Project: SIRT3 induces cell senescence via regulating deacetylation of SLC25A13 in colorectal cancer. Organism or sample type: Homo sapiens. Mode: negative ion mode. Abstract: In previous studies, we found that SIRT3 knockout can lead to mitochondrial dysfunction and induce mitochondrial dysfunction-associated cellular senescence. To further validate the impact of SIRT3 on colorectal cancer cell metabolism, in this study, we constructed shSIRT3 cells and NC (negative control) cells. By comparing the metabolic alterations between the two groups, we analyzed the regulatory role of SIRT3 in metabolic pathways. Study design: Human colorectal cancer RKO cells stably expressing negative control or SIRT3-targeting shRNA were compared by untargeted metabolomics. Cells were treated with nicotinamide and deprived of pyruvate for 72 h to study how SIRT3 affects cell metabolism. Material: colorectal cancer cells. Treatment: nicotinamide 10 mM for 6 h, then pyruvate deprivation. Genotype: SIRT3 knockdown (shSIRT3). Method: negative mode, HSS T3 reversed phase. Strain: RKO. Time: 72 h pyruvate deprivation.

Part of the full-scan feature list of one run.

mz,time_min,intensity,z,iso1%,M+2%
354.103,1.01,9.9e5,-,-,-
701.985,1.01,9.6e5,-,-,-
805.971,1.01,9.3e5,-,-,-
136.963,1.01,9.3e5,-,-,-
98.023,1.01,8.5e5,-,-,-
230.990,1.01,6.0e5,-,-,-
224.977,1.01,5.4e5,-,-,-
226.948,1.01,4.6e5,-,-,-
116.033,1.02,1.9e6,-,-,-
342.935,1.02,1.6e6,-,-,-
212.953,1.02,1.2e6,-,-,-
360.876,1.02,1.1e6,-,-,-
242.914,1.02,1.1e6,-,-,-
422.876,1.02,9.8e5,-,-,-
318.995,1.02,9.7e5,-,-,-
372.930,1.02,9.3e5,-,-,-
332.912,1.02,9.0e5,-,-,-
256.995,1.02,8.8e5,-,-,-
304.914,1.02,8.6e5,-,-,-
297.013,1.02,7.2e5,-,-,-
484.875,1.02,6.7e5,-,-,-
261.962,1.02,5.7e5,-,-,-
322.113,1.02,5.2e5,-,-,-
153.867,1.02,3.7e5,-,-,-
302.064,1.02,3.0e5,-,-,-
274.954,1.03,1.1e6,-,-,-
136.861,1.03,5.9e5,-,-,-
96.836,1.03,5.0e5,-,-,-
248.930,1.03,4.4e5,-,-,-
323.962,1.03,4.0e5,-,-,-
230.857,1.03,3.1e5,-,-,-
336.049,1.05,1.6e6,-,-,-
259.807,1.05,1.3e6,-,-,-
452.803,1.05,1.3e6,-,-,-
356.998,1.05,1.0e6,-,-,-
386.761,1.05,8.1e5,-,-,-
96.971,1.05,6.9e5,-,-,-
448.761,1.05,6.6e5,-,-,-
197.796,1.05,5.8e5,-,-,-
260.025,1.05,5.7e5,-,-,-
352.782,1.05,5.6e5,-,-,-
336.838,1.05,5.3e5,-,-,-
406.928,1.05,4.5e5,-,-,-
398.024,1.05,3.9e5,-,-,-
286.032,1.05,3.9e5,-,-,-
356.823,1.05,3.8e5,-,-,-
230.014,1.05,3.4e5,-,-,-
334.794,1.05,2.9e5,-,-,-
218.931,1.05,2.7e5,-,-,-
446.717,1.05,2.3e5,-,-,-
474.784,1.05,2.3e5,-,-,-
154.879,1.06,1.7e6,-,-,-
82.970,1.06,1.2e6,-,-,-
142.973,1.06,9.5e5,-,-,-
174.838,1.06,9.5e5,-,-,-
155.008,1.06,9.2e5,-,-,-
203.798,1.06,7.5e5,-,-,-
290.860,1.06,7.5e5,-,-,-
84.949,1.06,7.4e5,-,-,-
345.826,1.06,5.5e5,-,-,-
512.758,1.06,4.9e5,-,-,-
406.777,1.06,4.6e5,-,-,-
288.966,1.06,4.4e5,-,-,-
452.755,1.06,4.4e5,-,-,-
336.015,1.06,4.3e5,-,-,-
168.856,1.06,4.1e5,-,-,-
514.803,1.06,4.1e5,-,-,-
156.930,1.06,4.0e5,-,-,-
347.823,1.06,3.7e5,-,-,-
414.782,1.06,3.6e5,-,-,-
286.771,1.06,3.5e5,-,-,-
296.998,1.06,3.3e5,-,-,-
166.859,1.06,3.2e5,-,-,-
138.978,1.06,3.0e5,-,-,-
228.026,1.06,2.8e5,-,-,-
210.953,1.06,2.7e5,-,-,-
444.839,1.06,2.7e5,-,-,-
280.034,1.06,2.7e5,-,-,-
134.949,1.06,2.6e5,-,-,-
328.079,1.08,2.0e6,-,-,-
242.943,1.08,1.4e6,-,-,-
172.841,1.08,8.2e5,-,-,-
402.920,1.08,8.1e5,-,-,-
244.940,1.08,5.1e5,-,-,-
328.755,1.08,4.8e5,-,-,-
317.928,1.08,3.8e5,-,-,-
408.774,1.08,3.7e5,-,-,-
508.717,1.08,3.6e5,-,-,-
446.946,1.08,3.3e5,-,-,-
412.784,1.08,3.2e5,-,-,-
316.043,1.08,3.2e5,-,-,-
436.938,1.08,3.1e5,-,-,-
258.872,1.08,2.9e5,-,-,-
450.917,1.08,2.8e5,-,-,-
344.927,1.08,2.6e5,-,-,-
168.942,1.08,2.5e5,-,-,-
326.925,1.09,1.8e6,-,-,-
264.925,1.09,1.7e6,-,-,-
273.873,1.09,1.4e6,-,-,-
158.845,1.09,9.5e5,-,-,-
